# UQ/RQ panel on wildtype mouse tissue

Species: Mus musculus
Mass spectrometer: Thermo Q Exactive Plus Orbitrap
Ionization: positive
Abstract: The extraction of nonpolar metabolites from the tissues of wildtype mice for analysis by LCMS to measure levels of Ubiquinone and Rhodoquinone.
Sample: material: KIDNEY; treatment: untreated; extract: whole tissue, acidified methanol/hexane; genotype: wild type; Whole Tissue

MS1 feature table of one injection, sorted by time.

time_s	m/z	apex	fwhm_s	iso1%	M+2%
658	874.480	1.8e4	25	-	-
658	814.667	3.9e4	16	-	-
658	810.622	3.6e4	1	-	-
658	797.548	2.8e4	2	39	-
658	945.491	3.1e4	10	-	-
658	797.563	1.9e4	3	-	-
658	801.676	1.8e4	2	-	-
659	824.457	4.0e4	12	-	-
659	801.699	1.9e4	2	-	-
659	798.444	1.7e4	5	-	-
659	846.460	1.6e4	4	-	-
659	868.457	1.6e4	7	-	-
659	830.448	4.4e4	6	-	-
659	804.441	4.4e4	9	-	-
660	876.554	1.7e4	1	76	-
660	946.491	1.6e4	9	76	-
660	943.489	4.6e4	10	74	-
660	848.460	2.3e4	6	-	-
660	866.444	2.5e4	1	-	-
660	885.559	2.1e4	6	-	-
660	867.464	1.8e4	30	-	-
660	822.455	5.7e4	10	64	-
661	805.443	3.4e4	8	-	-
661	831.456	3.2e4	10	-	-
661	832.440	3.0e4	5	-	-
661	825.460	1.9e4	5	-	-
661	868.442	1.7e4	2	-	-
661	816.725	2.4e4	1	-	-
661	820.456	1.7e4	2	-	-
662	829.548	1.8e4	1	-	-
662	814.646	3.2e4	1	-	-
662	802.456	1.7e4	5	-	-
662	832.463	2.1e4	6	-	-
662	801.677	1.9e4	1	59	-
662	890.597	1.8e4	1	-	-
663	849.467	1.6e4	18	-	-
663	770.523	5.6e4	5	-	-
663	810.622	3.8e4	2	-	-
664	773.531	2.3e4	31	-	-
664	747.558	1.8e4	2	-	-
664	804.469	2.4e4	1	-	-
664	902.572	1.9e4	2	73	-
664	784.505	1.7e4	1	-	-
665	874.476	1.8e4	6	-	-
665	804.450	2.5e4	1	-	-
665	890.593	2.0e4	3	-	-
666	786.491	1.9e4	2	52	-
666	830.446	1.8e4	2	-	-
666	797.547	2.6e4	5	-	-
666	747.526	2.1e4	2	-	-
666	823.458	1.8e4	3	-	-
666	838.635	2.0e4	1	-	-
666	810.598	4.3e4	5	-	-
666	876.565	2.3e4	14	50	82
667	926.517	2.2e4	16	-	-
667	859.531	2.5e4	2	-	-
667	804.464	2.5e4	2	-	-
667	848.462	2.0e4	9	-	-
667	770.534	5.2e4	3	-	-
667	902.574	2.6e4	1	-	-
667	746.524	3.8e4	1	-	-
668	850.478	2.8e4	17	-	-
668	829.571	2.5e4	11	-	-
668	874.474	2.0e4	4	-	-
668	746.566	4.3e4	10	-	-
668	797.530	3.5e4	6	-	-
668	786.490	2.2e4	5	-	-
668	801.676	1.6e4	1	-	-
669	885.556	1.9e4	1	-	-
669	747.527	2.1e4	1	-	-
669	810.523	2.2e4	2	-	-
669	804.481	1.8e4	2	-	-
669	858.514	2.8e4	16	-	-
669	802.457	2.0e4	6	-	-
670	747.517	2.5e4	2	-	-
670	874.462	1.9e4	1	-	-
670	810.506	2.0e4	1	-	-
671	804.457	2.1e4	1	-	-
671	874.472	2.0e4	1	-	-
671	832.244	2.0e4	31	-	-
671	929.777	1.9e4	35	-	-
671	801.675	1.8e4	2	-	-
672	890.580	2.0e4	2	-	-
672	810.597	3.8e4	7	-	-
672	829.547	2.5e4	2	-	-
673	902.572	2.6e4	3	-	-
673	912.561	1.6e4	19	-	-
674	770.524	4.9e4	3	-	-
674	810.505	2.4e4	1	-	-
674	907.607	2.1e4	12	-	-
674	890.595	1.9e4	1	-	-
674	814.665	3.6e4	1	-	-
675	838.633	2.3e4	16	62	-
675	784.600	3.8e4	1	-	-
675	804.472	1.6e4	3	-	-
676	801.675	1.7e4	2	-	-
676	798.540	1.9e4	14	-	-
676	890.572	1.8e4	2	-	-
676	784.578	4.1e4	24	-	-
676	942.487	2.4e4	33	-	-
676	811.602	2.1e4	15	-	-
676	912.571	1.7e4	1	-	-
676	797.525	3.5e4	9	-	-
676	771.516	2.5e4	2	-	-
676	874.473	2.1e4	6	-	-
677	810.621	4.3e4	2	-	-
677	876.562	2.0e4	2	-	-
677	770.536	4.9e4	2	-	-
677	902.592	2.3e4	2	-	-
678	838.528	3.1e4	22	-	-
678	763.484	1.8e4	1	-	-
678	850.476	2.2e4	8	-	-
678	890.580	1.9e4	3	-	-
679	755.560	1.9e4	8	-	-
679	858.510	2.2e4	3	-	-
679	779.569	2.9e4	32	-	-
679	811.596	2.1e4	1	-	-
680	800.626	2.8e4	20	-	-
680	820.445	1.6e4	1	-	-
680	912.574	1.6e4	2	-	-
680	890.598	2.0e4	4	-	-
680	763.487	2.0e4	1	-	-
680	902.591	2.2e4	3	-	-
680	874.476	1.8e4	4	60	-
681	838.527	3.1e4	1	-	-
681	810.620	4.2e4	1	-	-
681	876.564	2.4e4	9	-	-
681	784.576	4.1e4	3	-	-
681	763.489	1.8e4	2	-	-
682	779.564	2.7e4	1	-	-
682	902.573	2.2e4	3	60	-
682	811.601	1.6e4	5	-	-
682	838.527	3.0e4	1	-	-
683	810.622	4.1e4	1	-	-
683	801.698	2.3e4	10	-	-
684	770.541	5.0e4	3	-	-
684	810.595	4.5e4	3	-	-
684	814.645	3.0e4	1	-	-
684	874.467	1.5e4	1	-	-
684	781.564	1.6e4	14	-	-
685	890.575	1.5e4	2	-	-
685	890.598	1.7e4	2	-	-
685	942.486	2.0e4	4	-	-
686	838.552	2.3e4	2	-	-
686	814.645	3.2e4	3	-	-
686	801.700	1.8e4	1	-	-
686	850.474	2.0e4	1	-	-
686	762.475	2.9e4	1	-	-
686	902.591	2.4e4	3	-	-
687	876.548	1.6e4	1	-	-
687	929.764	1.6e4	1	-	-
687	770.536	3.9e4	3	-	-
687	804.469	1.6e4	5	-	-
688	876.551	1.6e4	1	-	-
688	811.628	1.9e4	1	-	-
688	850.483	1.7e4	3	-	-
688	912.578	1.6e4	1	-	-
689	814.666	3.4e4	1	-	-
